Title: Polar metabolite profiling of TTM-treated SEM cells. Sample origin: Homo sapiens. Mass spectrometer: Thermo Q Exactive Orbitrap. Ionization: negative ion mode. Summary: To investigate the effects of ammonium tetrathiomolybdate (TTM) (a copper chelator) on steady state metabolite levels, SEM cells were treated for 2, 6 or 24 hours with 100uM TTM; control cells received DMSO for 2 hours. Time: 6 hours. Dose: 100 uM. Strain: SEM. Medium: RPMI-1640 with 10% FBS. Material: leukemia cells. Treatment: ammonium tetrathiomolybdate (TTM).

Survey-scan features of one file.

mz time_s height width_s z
556.981 406 3.4e6 8 1
363.037 406 3.4e6 13 -
277.037 406 2.8e6 10 -
419.063 406 2.6e6 7 -
244.014 406 2.4e6 6 -
333.027 406 2.3e6 16 -
335.042 406 1.9e6 5 -
433.043 406 1.5e6 13 -
554.983 406 1.5e6 5 -
505.063 406 9.8e5 14 -
418.067 406 9.4e5 5 -
401.052 406 8.8e5 10 -
389.053 406 7.4e5 7 -
163.013 406 7.2e5 10 -
431.063 406 5.4e5 16 -
332.042 406 5.1e5 10 -
124.994 406 4.9e5 8 -
154.051 406 4.6e5 28 -
346.046 406 4.4e5 8 -
375.037 406 3.6e5 7 -
346.077 406 3.4e5 30 -
432.046 406 3.1e5 9 -
303.052 406 2.8e5 10 -
185.986 406 2.6e5 8 -
376.069 406 2.5e5 9 -
330.015 407 3.6e6 9 -
196.978 407 3.3e6 5 -
361.057 407 2.2e6 10 -
347.042 407 1.5e6 7 -
153.992 407 1.1e6 7 -
246.029 407 9.9e5 8 -
230.989 407 9.9e5 6 -
192.980 407 7.4e5 6 -
462.056 407 7.0e5 12 -
171.102 407 3.7e5 74 -
110.024 407 3.6e5 37 -
276.053 408 3.1e6 14 -
354.067 408 2.2e6 9 -
124.040 408 6.2e5 32 -
439.072 408 5.6e5 17 -
134.046 408 5.1e5 18 -
317.032 408 4.6e5 14 -
335.089 408 3.8e5 16 -
143.071 408 2.9e5 25 -
72.993 409 1.1e6 16 -
127.076 409 6.9e5 15 -
394.080 409 5.2e5 15 -
417.048 409 3.7e5 16 -
123.056 409 3.0e5 17 -
349.058 411 2.3e6 17 1
189.040 411 1.9e6 25 -
171.066 411 1.6e6 17 -
275.056 411 1.1e6 14 -
393.095 411 1.0e6 9 -
409.062 411 8.5e5 13 -
240.062 411 6.0e5 18 -
197.045 411 4.2e5 25 -
332.061 411 3.8e5 21 -
407.082 411 3.3e5 27 -
408.095 411 3.2e5 15 -
379.104 411 2.8e5 8 -
477.068 411 2.3e5 5 -
270.072 412 3.0e6 14 1
305.032 412 2.4e6 20 -
116.071 412 2.4e6 14 -
122.085 412 2.2e6 13 -
380.100 412 8.6e5 14 -
364.069 412 8.3e5 22 -
304.035 412 7.0e5 15 -
335.078 412 6.8e5 18 -
86.025 412 5.9e5 22 -
441.088 412 5.9e5 18 -
151.026 412 4.5e5 6 -
337.077 412 4.4e5 32 -
378.085 412 3.9e5 18 -
248.049 412 3.6e5 18 -
231.031 412 3.6e5 12 -
202.052 412 3.1e5 6 -
157.087 412 2.8e5 16 -
200.037 412 2.6e5 7 -
309.082 413 1.9e6 20 1
221.066 413 1.4e6 20 -
361.022 413 1.2e6 12 -
144.030 413 1.1e6 14 -
348.062 413 5.3e5 25 -
241.035 413 4.2e5 31 -
211.024 413 3.3e5 23 -
290.068 413 3.3e5 18 -
245.047 413 2.8e5 5 -
321.018 413 2.6e5 9 -
131.035 414 2.8e6 14 -
391.051 414 5.3e5 18 -
130.051 414 3.4e5 17 -
341.051 414 2.2e5 9 -
348.093 414 2.2e5 6 -
161.045 415 1.1e6 18 -
437.074 415 7.2e5 31 -
112.040 415 5.2e5 32 -
239.019 415 4.5e5 23 -
365.009 415 4.1e5 14 -
216.051 415 3.9e5 43 -
280.103 415 3.8e5 22 -
397.098 415 3.4e5 25 -
166.054 416 2.1e6 78 -
336.074 416 1.5e6 17 -
319.047 416 1.4e6 5 -
593.958 416 1.3e6 21 -
293.175 416 1.2e6 86 -
273.976 416 1.1e6 6 -
275.979 416 9.5e5 6 -
303.974 416 8.8e5 8 -
174.040 416 8.4e5 37 -
237.124 416 6.6e5 52 -
142.051 416 6.2e5 27 -
394.930 416 5.7e5 8 -
172.958 416 5.6e5 22 -
140.035 416 5.1e5 58 -
262.064 416 5.0e5 27 -
234.033 416 4.9e5 17 -
380.985 416 4.8e5 28 -
392.064 416 4.7e5 12 -
296.475 416 3.9e5 25 -
148.994 416 3.6e5 23 -
334.046 416 3.6e5 14 -
320.079 416 3.6e5 28 -
196.025 416 3.4e5 30 -
283.045 416 3.4e5 28 -
160.061 416 3.2e5 20 -
268.046 416 3.1e5 15 -
395.007 416 3.1e5 5 -
227.201 416 2.8e5 20 -
224.056 416 2.4e5 30 -
146.024 416 2.1e5 8 -
313.020 417 1.2e6 18 -
300.072 417 4.9e5 28 -
248.077 417 4.7e5 35 -
273.025 417 3.7e5 24 -
172.044 417 3.6e5 15 -
223.024 417 3.1e5 20 -
152.996 419 2.4e6 14 -
213.051 419 4.1e5 27 -
267.061 419 3.9e5 24 -
255.050 419 3.0e5 18 -
254.066 420 6.8e5 21 -
85.029 420 5.6e5 33 -
109.040 421 3.9e5 23 -
185.986 421 2.5e5 15 -
281.051 421 2.2e5 12 -
334.077 422 6.2e5 24 -
227.067 422 6.2e5 23 -
272.041 422 5.1e5 17 -
357.046 422 3.1e5 22 -
302.051 422 3.0e5 20 -
331.067 423 2.8e6 18 -
120.070 423 1.6e6 14 -
334.022 423 1.4e6 17 -
347.061 423 1.3e6 20 -
221.030 423 1.3e6 18 -
351.073 423 1.2e6 21 -
333.082 423 1.2e6 27 -
335.042 423 1.2e6 20 -
445.098 423 9.4e5 13 -
299.040 423 9.1e5 36 -
306.052 423 8.5e5 16 -
257.030 423 8.0e5 18 -
214.035 423 7.6e5 24 -
397.025 423 7.6e5 46 -
243.014 423 7.6e5 16 -
343.067 423 7.4e5 22 -
253.035 423 7.2e5 14 -
318.082 423 5.9e5 14 -
201.051 423 5.4e5 16 -
187.097 423 5.3e5 23 -
220.082 423 5.1e5 21 -
350.079 423 5.1e5 22 -
403.088 423 5.0e5 13 -
274.056 423 4.6e5 40 -
197.009 423 4.4e5 22 -
145.050 423 4.2e5 28 -
393.104 423 4.1e5 16 -
345.082 423 4.1e5 35 -
153.030 423 4.0e5 22 -
136.040 423 3.7e5 44 -
294.993 423 3.5e5 13 -
325.066 423 3.5e5 12 -
293.087 423 3.1e5 22 -
260.077 423 3.1e5 27 -
328.067 423 3.1e5 22 -
290.088 423 2.7e5 25 -
239.140 423 2.6e5 20 -
275.077 423 2.6e5 12 -
449.092 423 2.6e5 5 -
180.030 423 2.2e5 8 -
215.019 424 3.6e6 14 -
289.028 424 3.4e6 17 -
307.047 424 3.2e6 15 1
247.045 424 3.2e6 42 -
277.056 424 1.8e6 40 1
361.077 424 1.3e6 27 -
184.025 424 1.2e6 17 -
